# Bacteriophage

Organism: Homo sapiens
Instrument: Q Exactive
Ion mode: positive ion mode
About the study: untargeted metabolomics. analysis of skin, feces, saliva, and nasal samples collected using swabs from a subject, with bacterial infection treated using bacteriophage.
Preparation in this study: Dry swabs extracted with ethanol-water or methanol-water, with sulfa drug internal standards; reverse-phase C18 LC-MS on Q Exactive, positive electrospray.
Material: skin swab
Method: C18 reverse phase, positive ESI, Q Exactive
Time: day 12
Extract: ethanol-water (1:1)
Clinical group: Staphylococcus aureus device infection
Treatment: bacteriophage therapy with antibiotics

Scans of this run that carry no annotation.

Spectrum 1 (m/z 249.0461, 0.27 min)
129.003 / 0.515
143.019 / 0.403
147.014 / 1.000
155.019 / 0.376
159.014 / 0.276
161.030 / 0.282
173.030 / 0.381
177.024 / 0.195
189.024 / 0.542
249.046 / 0.562

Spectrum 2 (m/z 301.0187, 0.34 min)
180.975 / 0.078
198.985 / 1.000
210.985 / 0.068
216.996 / 0.294
228.996 / 0.197
240.996 / 0.066
301.014 / 0.101

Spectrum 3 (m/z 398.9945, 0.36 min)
110.071 / 0.049
180.974 / 0.091
198.985 / 1.000
216.996 / 0.153
228.996 / 0.246
240.996 / 0.166
259.008 / 0.069
288.057 / 0.056
301.015 / 0.559
319.020 / 0.140

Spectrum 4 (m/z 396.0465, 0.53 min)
80.019 / 0.065
141.068 / 0.072
172.000 / 0.182
186.177 / 0.068
216.905 / 0.061
218.006 / 1.000
235.904 / 0.063
275.027 / 0.283
276.076 / 0.084

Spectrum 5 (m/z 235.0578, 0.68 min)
87.044 / 0.086
103.039 / 0.124
113.964 / 0.129
121.040 / 0.118
139.050 / 0.084
154.942 / 0.117
172.952 / 0.179
193.929 / 0.108
211.941 / 0.126
235.059 / 1.000

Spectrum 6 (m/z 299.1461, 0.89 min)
65.030 / 0.025
97.056 / 0.034
123.122 / 0.032
139.050 / 0.140
245.737 / 0.043
281.147 / 0.108
299.145 / 1.000

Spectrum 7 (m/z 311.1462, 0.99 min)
59.982 / 0.050
79.091 / 0.067
99.970 / 0.069
121.040 / 0.076
139.050 / 0.121
226.204 / 0.071
237.087 / 0.120
267.023 / 0.074
293.146 / 0.066
311.148 / 1.000

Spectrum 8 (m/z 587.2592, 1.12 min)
183.044 / 0.335
201.055 / 1.000
203.034 / 0.246
219.066 / 0.216
268.097 / 0.324
269.081 / 0.201
329.114 / 0.233
373.102 / 0.194
415.114 / 0.215
501.186 / 0.219

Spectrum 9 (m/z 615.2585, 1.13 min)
154.923 / 0.057
191.040 / 0.397
233.052 / 0.111
257.797 / 0.056
297.143 / 0.070
319.124 / 1.000

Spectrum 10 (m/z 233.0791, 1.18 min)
65.031 / 0.062
83.969 / 0.067
179.903 / 0.071
189.062 / 0.272
233.079 / 1.000

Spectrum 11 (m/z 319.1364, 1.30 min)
173.031 / 0.061
189.062 / 0.044
191.040 / 0.458
209.052 / 0.023
215.041 / 0.062
233.051 / 0.152
261.131 / 0.120
275.111 / 0.030
301.117 / 0.040
319.136 / 1.000

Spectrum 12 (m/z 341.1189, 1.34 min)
76.014 / 0.042
85.118 / 0.044
89.958 / 0.047
94.005 / 0.044
109.940 / 0.047
208.790 / 0.052
323.147 / 0.113
341.118 / 1.000

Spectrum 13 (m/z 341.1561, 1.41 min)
74.055 / 0.058
76.035 / 0.056
76.930 / 0.063
240.155 / 0.073
290.887 / 0.078
323.147 / 0.113
341.158 / 1.000

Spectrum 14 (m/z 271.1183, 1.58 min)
68.880 / 0.045
84.960 / 0.377
100.004 / 0.050
102.970 / 0.086
125.059 / 0.074
151.039 / 0.071
179.070 / 0.063
242.030 / 0.053
271.119 / 1.000

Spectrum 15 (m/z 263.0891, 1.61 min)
81.033 / 0.053
87.044 / 0.200
104.052 / 0.081
116.071 / 0.087
120.080 / 0.073
128.031 / 0.060
263.089 / 1.000

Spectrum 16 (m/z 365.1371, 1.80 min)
193.075 / 0.081
193.860 / 0.072
218.075 / 0.069
319.231 / 0.073
347.168 / 0.732
365.135 / 1.000

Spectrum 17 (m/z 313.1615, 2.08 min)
136.076 / 0.077
139.943 / 0.048
181.049 / 0.048
201.043 / 0.118
213.081 / 0.050
226.019 / 0.049
243.069 / 0.051
295.152 / 0.067
299.191 / 0.053
313.161 / 1.000

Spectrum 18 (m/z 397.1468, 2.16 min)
99.012 / 0.048
108.881 / 0.046
139.050 / 0.075
185.041 / 0.053
198.929 / 0.053
210.944 / 0.048
234.087 / 0.095
235.094 / 0.093
397.142 / 1.000

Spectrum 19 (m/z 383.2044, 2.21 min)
70.065 / 0.074
72.081 / 0.072
86.097 / 0.067
139.050 / 0.077
165.865 / 0.035
323.160 / 0.122
343.004 / 0.035
365.194 / 0.093
383.204 / 1.000

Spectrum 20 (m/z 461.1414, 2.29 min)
86.097 / 0.160
203.032 / 0.139
205.048 / 0.374
234.049 / 0.075
264.061 / 0.083
266.077 / 0.079
326.955 / 0.064
431.133 / 0.168
461.142 / 1.000

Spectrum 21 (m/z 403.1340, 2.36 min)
86.097 / 0.073
153.056 / 0.049
165.063 / 0.071
167.055 / 0.104
238.093 / 0.095
251.101 / 0.331
293.147 / 0.262
339.102 / 0.043
339.135 / 0.935
403.133 / 1.000

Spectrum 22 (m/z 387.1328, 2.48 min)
213.044 / 0.258
231.054 / 1.000
249.065 / 0.384
387.133 / 0.281

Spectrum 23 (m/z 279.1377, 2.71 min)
107.049 / 0.074
131.049 / 0.067
169.059 / 0.084
211.075 / 0.101
219.081 / 0.081
223.076 / 0.093
225.091 / 0.093
237.091 / 0.391
261.128 / 0.280
279.141 / 1.000

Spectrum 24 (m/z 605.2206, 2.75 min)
148.878 / 0.057
185.043 / 0.106
189.052 / 0.336
442.162 / 0.075
443.167 / 0.261
605.216 / 1.000

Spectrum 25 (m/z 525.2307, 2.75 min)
131.051 / 0.047
192.859 / 0.055
335.094 / 0.109
418.951 / 0.053
525.225 / 1.000

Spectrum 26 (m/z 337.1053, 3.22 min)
95.049 / 0.036
99.044 / 0.040
107.086 / 0.039
109.065 / 0.045
121.065 / 0.036
125.096 / 0.044
237.110 / 0.050
319.154 / 0.035
319.189 / 0.054
337.105 / 1.000

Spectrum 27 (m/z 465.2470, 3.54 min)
73.028 / 0.414
89.060 / 0.561
109.101 / 0.400
123.042 / 0.573
125.096 / 0.456
139.050 / 1.000
251.126 / 0.450
307.152 / 0.394
349.163 / 0.908
407.206 / 0.519

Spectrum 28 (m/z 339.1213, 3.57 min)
81.070 / 0.097
107.086 / 0.097
109.065 / 0.117
123.081 / 0.117
151.075 / 0.096
155.106 / 0.120
303.159 / 0.140
303.194 / 0.101
321.169 / 0.163
339.120 / 1.000

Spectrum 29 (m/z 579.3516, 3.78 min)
89.060 / 0.291
133.087 / 0.132
150.161 / 0.079
153.008 / 0.095
187.930 / 0.080
359.137 / 0.095
463.265 / 0.169
479.331 / 0.098
493.360 / 0.080
579.352 / 1.000

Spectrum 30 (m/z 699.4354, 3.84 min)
229.075 / 0.127
247.085 / 0.055
269.106 / 0.141
287.117 / 0.044
333.174 / 0.072
351.185 / 0.125
369.195 / 1.000
387.206 / 0.417

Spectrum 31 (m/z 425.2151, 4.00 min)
59.050 / 0.538
71.050 / 0.695
81.070 / 0.608
83.086 / 0.665
95.086 / 1.000
105.070 / 0.507
107.086 / 0.601
125.097 / 0.556
127.111 / 0.531
211.148 / 0.508

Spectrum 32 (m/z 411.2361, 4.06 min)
81.070 / 0.065
95.086 / 0.087
99.045 / 0.066
107.086 / 0.065
109.065 / 0.059
109.101 / 0.057
121.101 / 0.060
125.096 / 0.120
195.099 / 0.122
411.236 / 1.000

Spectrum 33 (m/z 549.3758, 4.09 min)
89.060 / 0.067
156.163 / 0.052
163.073 / 0.068
191.106 / 0.052
255.307 / 0.055
333.167 / 0.119
335.184 / 0.096
433.214 / 0.060
549.379 / 1.000

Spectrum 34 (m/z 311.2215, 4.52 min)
67.055 / 0.340
81.070 / 0.574
93.070 / 0.333
95.085 / 0.703
107.086 / 0.311
109.101 / 0.508
265.197 / 0.391
275.201 / 0.541
293.212 / 1.000
311.220 / 0.567

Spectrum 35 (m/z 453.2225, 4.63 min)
79.054 / 0.322
149.036 / 0.045
149.060 / 0.097
161.036 / 1.000
179.047 / 0.043
217.099 / 0.158
239.067 / 0.046
273.161 / 0.060

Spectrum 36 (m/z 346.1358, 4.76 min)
56.965 / 0.162
136.921 / 0.062
154.932 / 0.215
172.943 / 0.888
190.953 / 1.000
208.964 / 0.049
226.217 / 0.206
227.220 / 0.162
323.120 / 0.146
341.131 / 0.573

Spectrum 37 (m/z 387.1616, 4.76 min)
56.965 / 0.067
125.096 / 0.063
136.921 / 0.056
154.932 / 0.217
172.943 / 0.774
190.953 / 0.701
323.120 / 0.217
341.131 / 1.000
359.141 / 0.107
364.145 / 0.051

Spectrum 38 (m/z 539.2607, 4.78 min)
105.070 / 0.793
187.052 / 1.000
243.115 / 0.189
299.177 / 0.134

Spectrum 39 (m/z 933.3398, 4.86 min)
149.060 / 0.583
197.012 / 0.618
215.022 / 0.284
267.054 / 0.427
285.065 / 0.137
327.054 / 0.182
371.080 / 0.488
451.037 / 0.528
469.049 / 0.427
619.226 / 1.000

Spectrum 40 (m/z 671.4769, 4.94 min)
337.204 / 0.084
355.216 / 0.293
357.148 / 0.088
373.226 / 1.000
391.237 / 0.102
396.243 / 0.049
671.472 / 0.071

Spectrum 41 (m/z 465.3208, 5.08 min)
95.086 / 0.433
97.101 / 0.532
123.080 / 1.000
125.096 / 0.650
189.112 / 0.443
401.304 / 0.435
419.317 / 0.324
429.301 / 0.717
447.310 / 0.881
465.326 / 0.846

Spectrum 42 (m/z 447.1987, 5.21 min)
365.143 / 0.063
383.156 / 0.060
401.167 / 0.536
419.178 / 1.000
437.188 / 0.141
442.193 / 0.053

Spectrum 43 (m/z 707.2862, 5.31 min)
57.071 / 0.072
89.060 / 0.179
105.034 / 0.913
117.071 / 0.076
163.076 / 0.403
197.012 / 0.133
360.259 / 0.067
365.135 / 1.000
419.180 / 0.108
707.291 / 0.085

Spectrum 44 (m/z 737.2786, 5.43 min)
89.060 / 0.124
105.034 / 1.000
133.086 / 0.045
163.075 / 0.783

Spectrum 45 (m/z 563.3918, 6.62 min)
124.050 / 0.278
165.089 / 0.548
207.099 / 0.301
207.136 / 0.837
208.107 / 0.316
221.115 / 1.000
249.146 / 0.253
251.126 / 0.431
267.158 / 0.318
337.235 / 0.170

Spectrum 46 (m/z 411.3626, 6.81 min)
81.070 / 0.627
95.086 / 1.000
109.101 / 0.555
121.101 / 0.399
123.117 / 0.344
137.133 / 0.670
147.117 / 0.372
161.133 / 0.813
191.180 / 0.430
393.354 / 0.522

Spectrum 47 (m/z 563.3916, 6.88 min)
165.089 / 0.049
207.101 / 0.183
207.136 / 1.000
249.146 / 0.067
251.126 / 0.299
267.157 / 0.110

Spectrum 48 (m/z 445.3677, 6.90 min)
69.070 / 0.599
71.086 / 0.554
81.070 / 0.768
95.086 / 1.000
107.086 / 0.648
109.101 / 0.698
121.101 / 0.578
135.117 / 0.520
427.358 / 0.763
445.371 / 0.965

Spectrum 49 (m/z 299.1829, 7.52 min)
53.910 / 0.047
69.070 / 0.048
91.901 / 0.063
96.030 / 0.053
186.020 / 0.053
197.999 / 0.060
248.233 / 0.050
253.178 / 0.104
279.876 / 0.060
299.184 / 1.000

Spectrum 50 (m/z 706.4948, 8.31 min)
57.070 / 0.268
327.076 / 0.166
356.387 / 0.073
383.140 / 0.298
439.203 / 0.639
495.265 / 1.000
551.329 / 0.426
582.036 / 0.072
607.391 / 0.294
663.452 / 0.110

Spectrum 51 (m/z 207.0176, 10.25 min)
115.964 / 1.000
116.972 / 0.056
133.975 / 0.438
156.991 / 0.068
165.991 / 0.087
184.001 / 0.157
